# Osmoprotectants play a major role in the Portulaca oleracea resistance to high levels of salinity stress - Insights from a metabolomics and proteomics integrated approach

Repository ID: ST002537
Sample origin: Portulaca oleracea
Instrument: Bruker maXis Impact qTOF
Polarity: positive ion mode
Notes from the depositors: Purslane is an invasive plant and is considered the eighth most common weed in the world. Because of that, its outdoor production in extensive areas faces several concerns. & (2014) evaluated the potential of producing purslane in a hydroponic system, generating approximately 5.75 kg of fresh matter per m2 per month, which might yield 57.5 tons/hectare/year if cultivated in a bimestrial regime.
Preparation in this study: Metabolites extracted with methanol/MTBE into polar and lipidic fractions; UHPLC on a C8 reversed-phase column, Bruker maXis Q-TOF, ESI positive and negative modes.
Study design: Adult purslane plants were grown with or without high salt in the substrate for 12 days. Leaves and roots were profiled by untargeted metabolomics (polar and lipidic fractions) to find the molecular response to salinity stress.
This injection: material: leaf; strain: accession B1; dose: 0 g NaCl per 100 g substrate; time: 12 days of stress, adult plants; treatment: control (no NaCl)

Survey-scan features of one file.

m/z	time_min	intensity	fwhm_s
411.198	0.98	5.4e3	4
373.183	0.98	3.3e3	4
389.158	0.98	2.9e3	2
320.186	0.98	2.4e3	4
455.204	0.98	2.1e3	3
371.147	0.98	6.4e3	5
326.232	0.98	4.9e3	4
345.136	0.98	3.3e3	6
329.160	0.98	2.8e3	3
441.154	0.98	2.6e3	4
343.128	0.98	2.2e3	3
441.245	0.99	5.3e3	5
324.216	0.99	3.5e3	3
413.113	0.99	3.3e3	4
457.220	0.99	2.6e3	3
357.145	0.99	2.4e3	4
322.201	1.00	1.5e4	3
362.194	1.00	9.2e3	3
340.212	1.00	6.0e3	3
378.168	1.00	5.7e3	3
439.230	1.00	2.3e3	5
331.173	1.00	2.3e3	5
304.191	1.01	1.1e4	3
355.173	1.02	7.7e3	6
345.135	1.11	3.1e3	4
301.140	1.11	2.3e3	12
357.147	1.12	2.6e3	4
316.285	1.12	2.1e3	4
315.123	1.13	6.4e3	3
331.118	1.13	5.1e3	3
337.104	1.13	3.6e3	3
934.537	1.13	2.9e3	4
325.144	1.16	6.1e3	3
318.300	1.17	4.9e3	4
758.468	1.19	2.9e3	4
763.413	1.20	4.6e3	4
293.211	1.20	3.4e3	5
747.428	1.21	8.1e3	4
777.439	1.21	7.7e3	4
537.303	1.21	6.8e3	4
